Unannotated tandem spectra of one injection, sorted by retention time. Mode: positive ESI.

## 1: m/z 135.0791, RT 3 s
56.0375 3
83.0242 3
84.0320 12
93.0449 100
94.0527 83
95.0558 2
95.0606 3
107.0856 2
135.0793 69

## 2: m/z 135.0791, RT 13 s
56.0374 2
83.0242 3
84.0320 12
93.0448 100
94.0527 86
95.0605 4
135.0793 71

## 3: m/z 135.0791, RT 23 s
56.0375 2
83.0242 3
84.0320 11
93.0448 100
94.0527 86
95.0605 3
135.0793 70

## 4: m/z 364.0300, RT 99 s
57.0705 8
60.9849 5
106.0553 6
149.0234 12
259.0762 13
274.0398 100
275.0429 9

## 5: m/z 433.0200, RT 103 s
72.9934 5
109.9699 6
128.8415 5
192.9744 5
215.1207 6
333.9910 22
352.0030 22
361.0393 12
387.0185 50
388.0200 7
405.0289 100
406.0330 10
423.0411 11

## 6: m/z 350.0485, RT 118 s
90.9769 12
163.0072 3
181.0172 30
199.0278 82
217.0384 14
244.9791 10
262.9897 98
263.9927 2
267.9949 3
281.0001 100
286.0057 22
299.0102 5
304.0170 15

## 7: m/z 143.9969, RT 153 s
56.9653 12
70.0129 13
79.0181 100
84.9599 48
88.0233 64
97.0285 3
102.9703 13
120.0236 3
120.9809 7
121.9662 13
122.0193 19

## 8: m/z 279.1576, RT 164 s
57.0706 6
80.9483 25
84.9601 6
90.9770 6
131.0502 7
149.0238 54
190.0107 5
215.0589 9
279.1569 100

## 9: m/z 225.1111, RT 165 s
81.0701 3
84.9599 43
85.0289 2
101.9500 3
102.9699 12
107.0856 2
113.9640 16
117.9800 2
119.0860 2
120.9809 3
123.0808 2
131.9742 6
134.0128 3
141.9591 10
143.9970 30
155.9750 3
159.9696 15
160.9872 3
161.9704 3
162.0076 100
180.0182 11
184.9698 2
185.0233 3
207.1384 8
225.1106 15

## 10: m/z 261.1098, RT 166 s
83.9262 5
90.9216 4
90.9768 100
142.0759 5
172.9523 30
175.0283 9
190.9633 8
195.9674 8
219.0995 9
237.9080 9
238.9468 10
261.1078 99

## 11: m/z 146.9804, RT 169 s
64.9277 13
83.0131 4
84.9600 11
88.9528 3
91.0545 6
97.0077 4
102.9895 4
105.9540 8
117.0695 3
118.0654 3
119.0856 4
122.0195 7
122.9696 3
123.0227 4
123.9646 100
124.0151 62
129.0700 4
142.0259 11
146.9806 4

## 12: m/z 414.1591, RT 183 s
84.9599 64
102.9703 11
120.9810 3
133.0646 2
345.1377 2
373.1321 15
391.1432 100
392.1464 11
409.1535 11
414.1594 5

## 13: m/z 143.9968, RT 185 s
56.9653 12
70.0129 12
79.0181 100
84.9599 36
88.0233 64
97.0285 3
102.9703 10
120.0236 2
120.9809 5
121.9662 13
122.0193 16

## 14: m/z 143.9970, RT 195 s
56.9654 12
70.0130 12
79.0182 100
84.9599 23
88.0233 60
97.0286 3
102.9704 6
120.9810 3
121.9663 12
122.0194 13

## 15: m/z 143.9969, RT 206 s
56.9654 12
70.0129 13
79.0181 100
84.9599 15
88.0233 60
97.0285 3
102.9703 4
117.0699 2
120.9809 2
121.9663 9
122.0193 10

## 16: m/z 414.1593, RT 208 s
56.9653 4
84.9598 13
102.9706 3
345.1384 12
359.1180 4
363.1480 24
373.1321 17
377.1288 2
391.1433 100
392.1481 9
409.1536 11
414.1587 5

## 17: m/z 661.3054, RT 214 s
84.9599 6
345.1383 7
363.1480 5
373.1328 14
391.1434 100
392.1483 6
409.1542 15
414.1597 4

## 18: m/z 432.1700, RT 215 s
79.0273 3
84.9599 13
89.0598 12
102.9701 3
133.0858 3
345.1384 12
363.1496 4
373.1328 17
391.1433 100
392.1451 6
409.1530 10

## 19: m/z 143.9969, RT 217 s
56.9654 12
70.0130 13
79.0182 100
81.0145 2
84.9599 15
88.0233 62
97.0286 3
102.9704 4
120.9811 2
121.9663 11
122.0194 10

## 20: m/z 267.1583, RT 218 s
51.9003 5
69.0705 5
70.0019 6
81.0703 7
85.0652 6
87.0440 7
95.0859 6
99.0442 6
123.9928 6
136.0621 9
175.0013 11
220.9066 9
249.1498 10
252.8455 7
267.1569 100

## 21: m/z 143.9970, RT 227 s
56.9654 12
70.0130 13
79.0182 100
81.0145 2
84.9599 14
88.0233 61
97.0286 2
102.9704 4
120.9809 2
121.9663 10
122.0194 10

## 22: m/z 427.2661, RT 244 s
52.9927 3
80.0082 3
88.0634 4
97.8816 4
206.9291 4
232.9286 44
250.9390 30
302.7630 4
316.0011 4
427.2672 100

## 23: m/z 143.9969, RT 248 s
56.9654 12
70.0129 13
79.0181 100
84.9599 9
88.0233 58
97.0285 2
102.9703 3
121.9662 10
122.0193 7

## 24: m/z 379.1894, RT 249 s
76.0328 1
113.1480 1
379.1885 100

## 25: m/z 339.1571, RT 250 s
72.0810 4
84.9598 14
116.9074 3
140.0684 3
206.9293 6
232.9282 17
250.9402 5
274.9130 6
299.1228 20
339.1554 100

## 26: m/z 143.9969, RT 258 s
56.9653 11
70.0129 13
79.0181 100
81.0145 2
84.9599 7
88.0233 56
97.0285 2
121.9663 10
122.0193 6

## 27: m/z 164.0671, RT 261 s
82.0139 13
91.0544 7
95.0491 3
100.0244 100
105.0339 14
107.0858 3
113.9642 3
116.9662 4
117.0699 4
118.0351 47
123.0398 4
131.0490 4
133.0652 4
136.0764 4
139.9826 24
140.0298 42
140.9835 4
141.9791 5
142.0255 21
145.0647 4
147.0816 4
164.0701 25

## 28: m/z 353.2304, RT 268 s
84.9599 2
124.0443 1
157.0642 2
159.0807 1
185.8927 1
248.9007 4
250.9407 1
253.1584 1
266.9107 1
288.9286 5
290.1432 1
291.1459 1
299.1481 1
300.1516 1
311.2162 1
320.1653 1
328.1309 1
345.1338 1
346.1433 1
353.2299 100

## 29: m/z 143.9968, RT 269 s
56.9653 13
70.0129 14
79.0181 100
81.0145 2
84.9599 5
88.0233 57
97.0285 2
121.9662 8
122.0193 5

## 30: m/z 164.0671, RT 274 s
52.0137 3
57.0706 2
82.0141 13
83.0605 4
84.9600 3
91.0542 5
100.0245 100
101.0611 3
105.0337 13
105.0700 4
116.9666 11
117.0699 5
118.0350 45
119.0855 4
123.0406 5
124.0756 3
139.9824 19
140.0300 36
141.0254 4
141.0508 5
142.0259 17
147.0800 5
164.0708 19

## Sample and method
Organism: Homo sapiens
MS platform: Q Exactive
Run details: run type: standard; method: C18 positive ESI, Q Exactive; material: standard mix of compounds
Data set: Amerindians UrbanizationGradient
Tags: feces, urine, skin, urban
MassIVE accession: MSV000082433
